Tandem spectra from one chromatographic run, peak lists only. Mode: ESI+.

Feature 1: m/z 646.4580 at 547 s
57.072 = 6
73.063 = 4
89.059 = 41
89.067 = 11
101.064 = 7
117.092 = 12
127.145 = 10
131.072 = 18
133.087 = 100
134.093 = 5
141.091 = 7
146.028 = 4
171.177 = 11
177.114 = 34
178.113 = 4
215.199 = 30
216.207 = 4
221.148 = 9
259.231 = 13
265.148 = 8
265.169 = 11
293.120 = 5
307.015 = 5
322.278 = 7
329.192 = 8
353.213 = 6
363.272 = 4
420.023 = 5
503.314 = 8
611.283 = 5
628.449 = 5
629.317 = 5
629.444 = 15
629.470 = 9
630.444 = 7
630.471 = 16

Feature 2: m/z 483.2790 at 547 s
80.053 = 5
89.058 = 4
89.068 = 7
116.032 = 6
133.085 = 10
174.933 = 4
177.121 = 7
205.077 = 4
269.203 = 4
278.123 = 6
279.724 = 10
283.226 = 5
289.187 = 4
302.162 = 4
327.119 = 6
337.180 = 4
342.195 = 5
355.968 = 4
357.154 = 8
361.134 = 100
361.156 = 16
367.152 = 5
367.169 = 9
382.708 = 4
387.187 = 4
402.192 = 12
423.201 = 4
423.329 = 4
434.279 = 13
439.270 = 6
442.226 = 6
442.263 = 5
443.206 = 4
443.249 = 4
449.489 = 4
461.266 = 6

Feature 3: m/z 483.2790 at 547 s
59.053 = 8
131.083 = 5
133.087 = 16
140.071 = 7
163.148 = 5
203.081 = 6
231.128 = 6
233.128 = 5
235.122 = 5
245.217 = 6
263.178 = 8
285.092 = 5
295.102 = 5
295.201 = 6
316.993 = 7
333.722 = 5
336.234 = 8
336.251 = 5
339.072 = 5
352.885 = 5
361.126 = 39
361.141 = 100
362.931 = 13
395.046 = 5
396.023 = 5
396.753 = 6
401.094 = 5
402.068 = 5
407.188 = 11
437.219 = 5
440.822 = 5
442.300 = 7
443.206 = 5
450.974 = 5
465.262 = 6
467.133 = 5

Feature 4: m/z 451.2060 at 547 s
97.023 = 26
121.073 = 56
151.112 = 51
157.103 = 32
161.135 = 30
198.944 = 36
209.033 = 41
253.034 = 27
255.180 = 93
255.995 = 71
258.126 = 29
266.195 = 100
287.140 = 44
288.856 = 32
311.084 = 49
315.206 = 27
324.156 = 29
333.204 = 44
340.165 = 56
345.285 = 29
351.128 = 27
352.164 = 36
352.191 = 38
362.059 = 34
365.067 = 36
370.940 = 42
391.084 = 41
393.188 = 32
395.364 = 40
399.271 = 30
405.977 = 27
409.280 = 30
411.095 = 32
433.262 = 33
434.287 = 41
443.815 = 33

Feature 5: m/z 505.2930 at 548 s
103.074 = 38
135.035 = 30
175.084 = 42
209.937 = 28
225.850 = 48
261.131 = 36
265.147 = 100
283.206 = 35
288.168 = 39
291.171 = 43
295.182 = 35
301.142 = 35
302.239 = 29
314.767 = 38
319.134 = 30
319.225 = 54
344.148 = 28
360.855 = 29
367.965 = 72
377.140 = 51
383.149 = 29
407.882 = 38
423.098 = 35
426.130 = 43
426.242 = 35
427.191 = 48
427.315 = 30
435.903 = 38
442.159 = 29
446.261 = 64
465.149 = 48
484.301 = 43
487.339 = 65
488.386 = 58

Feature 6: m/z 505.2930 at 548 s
101.976 = 54
103.080 = 70
147.066 = 38
175.072 = 34
200.933 = 54
224.107 = 41
226.951 = 29
227.985 = 39
269.129 = 33
273.063 = 36
273.106 = 36
294.113 = 34
304.967 = 41
314.043 = 46
314.203 = 34
322.935 = 29
323.155 = 34
330.193 = 34
364.180 = 100
381.143 = 33
406.233 = 90
413.303 = 33
424.131 = 31
432.190 = 33
438.245 = 36
439.237 = 34
439.324 = 31
459.304 = 33
475.783 = 34
487.285 = 44
487.392 = 31

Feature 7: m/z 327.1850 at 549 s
93.069 = 20
101.944 = 20
107.089 = 20
109.064 = 20
109.073 = 42
121.106 = 22
145.096 = 22
152.066 = 22
156.090 = 21
173.106 = 78
185.077 = 36
189.107 = 20
195.118 = 42
210.108 = 37
221.098 = 34
222.900 = 23
225.866 = 29
229.153 = 22
232.204 = 22
233.126 = 20
254.111 = 20
256.263 = 23
263.091 = 23
267.137 = 22
271.237 = 27
272.209 = 23
282.868 = 20
284.126 = 36
286.147 = 27
286.216 = 100
287.203 = 41
300.195 = 20
300.240 = 20
310.185 = 21
310.249 = 38
310.303 = 62

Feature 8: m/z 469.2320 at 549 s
112.110 = 23
126.131 = 28
144.980 = 28
190.068 = 22
198.991 = 23
206.953 = 27
221.090 = 23
225.128 = 60
231.106 = 23
243.136 = 22
244.141 = 23
271.141 = 41
275.150 = 20
283.153 = 44
285.120 = 25
299.173 = 35
299.197 = 61
300.126 = 23
302.110 = 24
303.160 = 100
305.185 = 23
312.940 = 24
317.153 = 23
317.172 = 23
322.249 = 56
343.997 = 57
369.107 = 22
375.264 = 26
387.084 = 22
387.209 = 22
389.222 = 42
423.181 = 23
429.173 = 24
429.237 = 51
429.258 = 48
429.270 = 66

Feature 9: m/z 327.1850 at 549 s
102.096 = 29
103.097 = 25
109.105 = 42
138.050 = 30
149.093 = 25
163.054 = 22
179.175 = 24
180.865 = 33
185.094 = 32
189.131 = 40
193.075 = 30
195.117 = 23
209.095 = 22
215.024 = 28
222.030 = 28
223.110 = 23
225.098 = 32
226.869 = 22
228.094 = 23
232.126 = 41
235.110 = 31
239.142 = 32
240.142 = 26
252.147 = 46
255.113 = 29
267.118 = 23
267.183 = 29
268.175 = 27
272.199 = 54
282.221 = 24
286.115 = 45
286.226 = 38
299.274 = 100
310.222 = 23
310.251 = 39
310.308 = 39

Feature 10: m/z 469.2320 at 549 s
89.060 = 100
97.107 = 41
101.060 = 41
110.069 = 43
119.080 = 41
140.064 = 38
202.967 = 31
239.095 = 33
243.155 = 33
243.171 = 34
245.018 = 31
254.148 = 41
271.122 = 45
271.134 = 59
281.120 = 36
285.152 = 43
291.193 = 34
303.156 = 31
306.245 = 40
311.094 = 84
313.172 = 41
317.173 = 33
333.254 = 47
341.034 = 31
349.187 = 33
358.150 = 60
370.254 = 31
387.208 = 97
387.286 = 33
410.283 = 36
415.284 = 34
424.259 = 38
429.109 = 41
432.236 = 34
433.261 = 78
451.263 = 60

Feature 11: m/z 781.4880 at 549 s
98.915 = 1
161.119 = 1
385.979 = 2
411.084 = 1
465.249 = 1
509.052 = 1
517.264 = 1
558.315 = 2
617.412 = 1
642.423 = 1
659.980 = 2
664.917 = 1
698.152 = 1
698.973 = 1
699.968 = 2
722.968 = 3
735.455 = 4
736.406 = 1
740.357 = 3
747.578 = 2
763.399 = 1
770.420 = 1
781.492 = 100

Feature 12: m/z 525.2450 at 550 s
110.031 = 5
110.038 = 5
123.043 = 4
138.065 = 8
210.086 = 100
211.089 = 3
211.099 = 2
238.120 = 3
309.133 = 11
311.148 = 13
312.152 = 2
425.216 = 2

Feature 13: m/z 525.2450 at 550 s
110.036 = 15
123.040 = 5
138.064 = 4
210.086 = 100
211.092 = 8
238.115 = 2
239.124 = 3
309.131 = 14
311.150 = 13

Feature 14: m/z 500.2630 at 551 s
89.062 = 34
98.976 = 24
110.033 = 46
110.041 = 29
137.062 = 30
161.016 = 34
173.055 = 24
177.112 = 23
196.032 = 39
209.083 = 100
210.080 = 52
210.099 = 44
215.065 = 25
231.100 = 34
232.175 = 53
234.178 = 34
262.176 = 29
268.754 = 27
274.964 = 34
289.145 = 25
290.169 = 25
308.164 = 25
313.150 = 33
319.198 = 29
357.143 = 24
366.189 = 23
407.275 = 24
415.227 = 84
418.088 = 25
419.112 = 25
420.117 = 24
429.268 = 30
443.310 = 28
454.207 = 27
458.259 = 33
459.297 = 27

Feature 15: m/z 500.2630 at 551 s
137.096 = 42
156.041 = 51
209.077 = 42
211.091 = 51
292.232 = 54
320.110 = 42
327.188 = 56
332.207 = 42
337.117 = 47
343.200 = 47
349.213 = 47
356.156 = 72
370.235 = 49
375.414 = 58
385.971 = 77
412.833 = 42
419.096 = 60
419.122 = 100
440.217 = 54
441.150 = 42
482.307 = 77
483.263 = 47
483.328 = 74
489.548 = 42
490.783 = 42
498.486 = 51

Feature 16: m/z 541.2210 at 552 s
100.082 = 6
122.063 = 9
126.008 = 13
139.016 = 11
145.065 = 9
149.030 = 8
154.050 = 12
179.116 = 6
199.099 = 7
225.169 = 6
226.062 = 100
226.074 = 21
227.058 = 7
227.073 = 8
254.101 = 7
262.961 = 7
286.186 = 6
315.218 = 7
325.093 = 9
327.106 = 8
334.189 = 7
343.211 = 9
349.086 = 7
352.302 = 7
356.145 = 12
357.951 = 9
373.826 = 6
389.259 = 13
394.288 = 8
407.929 = 6
408.113 = 7
413.776 = 7
443.132 = 6
459.154 = 8
497.115 = 6
524.114 = 8

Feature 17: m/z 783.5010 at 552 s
99.988 = 2
132.036 = 1
188.921 = 2
207.068 = 1
283.313 = 2
355.241 = 2
367.148 = 2
393.952 = 2
420.167 = 4
421.004 = 2
432.777 = 2
460.226 = 2
473.101 = 3
489.341 = 2
537.280 = 2
558.938 = 1
566.307 = 2
576.790 = 2
579.264 = 2
590.826 = 2
614.069 = 4
627.991 = 1
660.929 = 2
669.251 = 5
697.139 = 3
702.943 = 2
711.278 = 5
743.305 = 3
743.365 = 4
743.430 = 3
764.416 = 2
768.880 = 2
783.510 = 100

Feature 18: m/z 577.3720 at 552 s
129.060 = 100
149.053 = 35
240.858 = 35
243.944 = 32
248.114 = 35
251.104 = 33
267.954 = 50
285.237 = 42
301.026 = 38
301.236 = 53
302.172 = 50
337.107 = 33
337.203 = 38
350.198 = 45
368.030 = 48
369.934 = 73
382.701 = 85
390.984 = 30
416.958 = 35
439.313 = 30
449.229 = 32
467.028 = 40
479.119 = 30
505.172 = 32
513.286 = 33
519.209 = 30
537.277 = 35
556.638 = 65

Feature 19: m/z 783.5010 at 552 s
299.132 = 100
351.179 = 38
399.262 = 31
411.255 = 66
422.198 = 31
515.282 = 31
525.247 = 33
528.133 = 36
529.106 = 34
556.173 = 33
561.597 = 85
587.274 = 33
587.675 = 43
592.228 = 31
619.709 = 34
645.440 = 98
646.844 = 31
698.091 = 36
714.348 = 60
743.380 = 93
748.336 = 33
754.730 = 33
755.370 = 33
766.489 = 33
781.495 = 45

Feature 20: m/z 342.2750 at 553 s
87.037 = 35
93.074 = 18
95.096 = 23
98.980 = 45
107.097 = 32
116.051 = 21
117.075 = 18
121.102 = 50
135.082 = 32
135.115 = 35
146.977 = 18
149.135 = 19
153.040 = 18
157.020 = 24
157.096 = 18
167.088 = 23
171.055 = 24
174.143 = 25
177.163 = 18
188.151 = 21
191.148 = 100
194.984 = 22
201.129 = 30
201.153 = 32
204.115 = 20
219.138 = 20
258.194 = 20
269.269 = 20
270.743 = 19
271.199 = 31
301.073 = 60
303.097 = 45
314.181 = 21
314.288 = 25
320.241 = 23
324.272 = 42

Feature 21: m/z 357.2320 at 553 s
119.088 = 43
122.109 = 31
133.099 = 27
142.122 = 53
147.114 = 31
149.135 = 45
154.008 = 30
155.034 = 39
163.154 = 27
173.138 = 28
177.117 = 28
178.142 = 32
191.074 = 28
191.140 = 61
191.150 = 28
197.094 = 27
201.139 = 30
205.119 = 49
217.145 = 27
218.176 = 27
219.123 = 27
219.133 = 51
221.096 = 43
230.933 = 36
245.067 = 27
268.269 = 30
273.164 = 34
277.123 = 31
286.255 = 32
301.177 = 30
315.293 = 30
317.173 = 28
317.198 = 100
322.196 = 46
340.214 = 77
340.272 = 49

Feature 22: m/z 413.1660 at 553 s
93.071 = 25
107.961 = 21
110.033 = 19
143.159 = 22
147.124 = 100
167.039 = 22
177.121 = 54
191.141 = 21
201.885 = 61
209.053 = 37
209.075 = 19
219.067 = 24
224.171 = 21
301.062 = 24
305.153 = 43
310.189 = 26
324.328 = 22
326.148 = 23
327.181 = 41
331.130 = 22
331.163 = 22
332.230 = 21
367.173 = 19
372.156 = 20
373.112 = 20
373.146 = 19
373.173 = 29
373.189 = 33
374.152 = 22
378.315 = 30
396.350 = 21

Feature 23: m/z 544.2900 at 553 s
126.939 = 67
138.035 = 44
180.891 = 42
211.115 = 47
213.124 = 44
218.121 = 65
227.008 = 44
232.104 = 60
275.879 = 47
279.094 = 47
289.146 = 42
307.208 = 63
340.190 = 47
344.248 = 51
351.222 = 42
354.984 = 42
357.127 = 44
359.240 = 72
363.190 = 47
376.113 = 70
420.946 = 79
447.164 = 70
462.349 = 42
463.007 = 74
467.162 = 53
502.936 = 88
503.252 = 100
516.337 = 56

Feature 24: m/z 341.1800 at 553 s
81.074 = 25
95.094 = 18
100.971 = 15
104.054 = 15
105.037 = 15
113.112 = 28
117.069 = 19
135.100 = 13
153.074 = 13
173.101 = 27
174.127 = 13
178.098 = 19
180.056 = 13
188.103 = 13
194.904 = 15
204.103 = 23
208.212 = 15
220.185 = 17
227.059 = 19
254.939 = 15
255.039 = 23
259.174 = 12
265.138 = 13
265.164 = 12
271.172 = 16
274.907 = 17
289.102 = 14
295.116 = 13
300.064 = 15
301.074 = 100
301.235 = 25
306.233 = 25
307.990 = 19
320.978 = 13
324.281 = 44
335.881 = 18

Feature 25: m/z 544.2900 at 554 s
95.050 = 28
99.989 = 35
118.974 = 27
129.098 = 27
133.086 = 37
154.148 = 31
181.135 = 28
192.132 = 25
203.093 = 28
211.064 = 28
213.076 = 25
271.208 = 27
275.178 = 52
280.157 = 39
281.185 = 34
285.972 = 30
289.157 = 100
290.156 = 28
302.978 = 28
304.134 = 27
309.209 = 30
311.003 = 34
317.136 = 45
336.164 = 28
342.191 = 25
363.181 = 62
367.150 = 44
420.918 = 27
461.056 = 28
462.289 = 27
470.229 = 32
485.175 = 51
486.904 = 28
497.024 = 27
503.273 = 35
544.290 = 79

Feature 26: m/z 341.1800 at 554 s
55.055 = 24
81.073 = 57
83.088 = 29
91.059 = 18
93.071 = 18
117.053 = 21
122.072 = 22
130.071 = 23
131.075 = 22
134.108 = 20
143.063 = 21
143.085 = 23
159.088 = 68
177.124 = 19
208.072 = 24
208.107 = 21
213.083 = 19
213.872 = 19
215.136 = 19
221.091 = 31
243.033 = 25
255.082 = 21
259.173 = 38
267.032 = 20
295.356 = 21
301.071 = 29
301.085 = 100
301.165 = 29
308.129 = 19
310.302 = 50
322.306 = 20
324.204 = 20
324.249 = 24
324.261 = 27
324.278 = 42
336.191 = 20

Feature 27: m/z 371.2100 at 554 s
93.058 = 33
107.087 = 32
109.105 = 100
116.935 = 29
119.089 = 71
147.115 = 32
149.079 = 56
149.131 = 30
151.031 = 32
156.096 = 40
157.897 = 29
177.121 = 30
181.080 = 32
187.067 = 38
189.009 = 35
191.143 = 46
198.199 = 68
220.125 = 40
226.870 = 32
241.044 = 65
241.143 = 32
241.154 = 60
251.166 = 51
283.142 = 78
287.164 = 38
288.852 = 33
290.145 = 38
313.228 = 30
327.214 = 40
327.251 = 40
331.221 = 67
335.172 = 32
354.218 = 33
354.294 = 71
355.147 = 91
371.208 = 33

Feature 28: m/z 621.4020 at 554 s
193.096 = 49
194.106 = 46
216.170 = 46
253.176 = 66
281.181 = 59
289.178 = 44
319.225 = 100
327.824 = 90
336.271 = 56
344.236 = 54
346.158 = 56
346.676 = 76
378.298 = 49
382.175 = 54
400.343 = 68
403.085 = 51
461.237 = 51
498.947 = 54
499.852 = 61
512.024 = 49
523.319 = 59
540.061 = 44
545.133 = 59
579.290 = 49
585.309 = 51
618.975 = 44
619.843 = 59

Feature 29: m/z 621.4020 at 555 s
140.100 = 50
215.091 = 33
239.091 = 33
261.141 = 35
274.162 = 33
285.103 = 44
291.156 = 48
297.868 = 46
303.191 = 33
311.059 = 35
319.225 = 33
326.053 = 37
353.113 = 48
356.247 = 33
393.251 = 35
441.066 = 87
448.726 = 41
449.185 = 37
462.664 = 89
472.239 = 100
487.112 = 37
490.671 = 65
507.359 = 41
523.228 = 35
534.777 = 37
541.297 = 35
546.402 = 39
581.224 = 44
586.362 = 39
612.838 = 48

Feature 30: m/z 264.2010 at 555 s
79.056 = 24
81.070 = 20
91.057 = 17
94.070 = 32
98.987 = 23
123.115 = 44
126.128 = 18
128.057 = 21
130.092 = 23
133.910 = 19
147.114 = 22
149.063 = 19
149.103 = 20
149.140 = 43
150.105 = 22
150.122 = 18
158.099 = 25
166.136 = 32
172.008 = 23
177.122 = 30
180.090 = 22
187.867 = 21
193.059 = 19
207.033 = 19
208.102 = 19
208.128 = 28
208.171 = 18
209.169 = 19
221.125 = 38
239.041 = 21
249.087 = 28
249.133 = 28
249.148 = 18
250.122 = 25
251.181 = 35
264.202 = 100

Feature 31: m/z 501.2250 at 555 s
109.064 = 13
110.031 = 33
140.066 = 15
179.091 = 13
209.081 = 19
210.076 = 13
210.089 = 100
210.097 = 36
214.107 = 14
233.126 = 18
258.941 = 22
277.181 = 15
290.165 = 29
302.255 = 31
303.183 = 14
316.157 = 19
324.271 = 42
327.230 = 20
359.130 = 14
363.179 = 28
371.133 = 17
372.239 = 22
378.188 = 15
392.251 = 17
397.181 = 13
419.123 = 33
419.184 = 13
423.196 = 13
429.136 = 14
457.283 = 15
461.198 = 16
462.088 = 13
471.283 = 34
483.261 = 13
483.289 = 16
484.281 = 23

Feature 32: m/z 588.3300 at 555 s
123.061 = 21
140.067 = 14
171.116 = 13
172.973 = 26
173.132 = 16
213.022 = 15
266.211 = 12
270.137 = 19
271.191 = 16
292.076 = 13
299.054 = 11
334.230 = 33
382.961 = 19
383.251 = 14
384.263 = 19
400.202 = 19
433.217 = 15
433.778 = 32
451.079 = 12
485.716 = 17
487.890 = 31
507.101 = 13
514.248 = 41
547.147 = 11
571.117 = 13
588.335 = 100

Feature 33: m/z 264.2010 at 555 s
93.070 = 58
95.083 = 18
107.086 = 17
109.099 = 41
120.090 = 18
121.102 = 37
121.111 = 100
123.061 = 17
123.119 = 22
126.090 = 27
131.083 = 24
133.080 = 28
135.114 = 20
136.118 = 18
136.932 = 63
136.940 = 42
138.123 = 20
141.068 = 20
149.125 = 19
159.117 = 18
179.092 = 19
180.147 = 22
181.044 = 25
182.070 = 20
221.124 = 41
222.049 = 23
222.132 = 28
223.979 = 18
234.222 = 19
235.133 = 20
236.143 = 20
240.786 = 20
247.109 = 19
248.207 = 18
249.136 = 34
262.219 = 24

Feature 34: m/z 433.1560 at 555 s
73.048 = 32
140.080 = 35
140.088 = 60
157.085 = 29
162.007 = 35
164.088 = 31
185.084 = 31
190.120 = 29
192.987 = 29
219.085 = 46
221.171 = 29
237.129 = 49
247.147 = 44
251.161 = 75
268.220 = 49
273.183 = 38
277.140 = 51
279.152 = 100
279.171 = 43
282.305 = 60
283.189 = 38
283.202 = 37
317.180 = 79
333.231 = 38
337.174 = 38
341.193 = 88
341.220 = 29
351.193 = 50
352.126 = 28
357.068 = 46
375.244 = 43
392.148 = 57
393.297 = 35
398.312 = 49
406.205 = 37
415.205 = 38

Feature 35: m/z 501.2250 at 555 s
110.046 = 18
155.106 = 18
164.929 = 18
209.082 = 29
210.085 = 91
211.093 = 33
223.089 = 17
224.104 = 16
225.173 = 40
249.166 = 22
251.132 = 18
259.206 = 16
290.100 = 70
315.156 = 16
319.104 = 23
321.248 = 21
335.181 = 17
339.292 = 30
357.143 = 17
378.135 = 16
378.711 = 19
379.153 = 19
397.208 = 18
403.206 = 29
412.343 = 16
417.036 = 17
419.123 = 66
419.150 = 100
419.168 = 18
420.170 = 30
444.197 = 21
452.927 = 22
457.334 = 26
461.292 = 22
491.843 = 22
496.290 = 19

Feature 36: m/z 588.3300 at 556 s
105.068 = 39
141.072 = 25
150.106 = 31
236.059 = 33
237.113 = 31
264.185 = 26
274.174 = 25
289.189 = 40
290.043 = 29
300.818 = 39
304.204 = 65
317.216 = 26
318.255 = 29
321.183 = 25
322.244 = 25
348.171 = 37
357.153 = 83
372.111 = 25
393.217 = 51
397.270 = 57
399.263 = 26
403.164 = 26
404.199 = 25
415.190 = 28
425.078 = 35
437.288 = 25
475.296 = 28
490.314 = 26
496.272 = 26
506.346 = 31
512.309 = 78
526.146 = 100
543.235 = 35
570.334 = 58
570.359 = 28
579.904 = 72

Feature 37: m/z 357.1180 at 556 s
73.046 = 16
91.056 = 20
135.113 = 30
187.082 = 25
187.105 = 18
194.107 = 16
200.144 = 17
201.085 = 23
202.153 = 16
206.088 = 16
213.151 = 18
216.855 = 18
227.093 = 32
229.116 = 17
233.069 = 18
237.070 = 16
242.171 = 17
251.132 = 16
255.104 = 19
256.867 = 82
259.108 = 16
264.879 = 24
266.285 = 18
276.097 = 16
315.180 = 16
315.192 = 16
315.236 = 18
316.146 = 19
316.275 = 18
317.156 = 24
317.189 = 40
323.231 = 35
339.141 = 17
339.243 = 35
340.302 = 100

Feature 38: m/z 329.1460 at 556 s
113.078 = 5
115.964 = 5
129.074 = 6
131.059 = 7
131.086 = 6
131.095 = 6
135.122 = 5
153.073 = 5
159.120 = 6
180.095 = 18
181.099 = 8
181.108 = 7
183.116 = 10
186.084 = 7
191.098 = 5
195.093 = 6
195.120 = 100
196.119 = 12
196.132 = 5
197.132 = 6
208.120 = 7
209.093 = 10
218.119 = 7
223.113 = 25
223.133 = 6
223.151 = 24
228.107 = 5
233.135 = 10
235.121 = 6
251.142 = 66
251.154 = 15
252.145 = 15
283.193 = 5
288.192 = 5
288.237 = 8
312.272 = 11

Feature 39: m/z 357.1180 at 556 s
88.079 = 32
95.083 = 68
105.023 = 36
109.102 = 36
135.978 = 32
145.100 = 36
150.052 = 34
154.094 = 34
155.112 = 89
159.116 = 38
167.113 = 34
174.090 = 39
175.005 = 32
201.160 = 39
203.055 = 38
205.761 = 41
216.144 = 50
219.136 = 38
228.895 = 32
230.120 = 41
233.154 = 100
234.222 = 66
245.001 = 43
255.129 = 64
283.158 = 32
317.194 = 75
317.214 = 73
322.221 = 38
339.239 = 64
339.320 = 32
340.219 = 34
340.257 = 34
340.290 = 72
340.302 = 37
340.320 = 45
341.236 = 39

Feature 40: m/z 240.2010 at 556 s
83.088 = 2
88.076 = 14
102.091 = 10
158.154 = 100
159.159 = 5

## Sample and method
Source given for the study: cover crops
Preparation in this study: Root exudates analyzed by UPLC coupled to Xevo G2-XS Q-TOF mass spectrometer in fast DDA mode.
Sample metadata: material: root exudate
Project: CoverCrop RootExudates LCMS/MS DDA
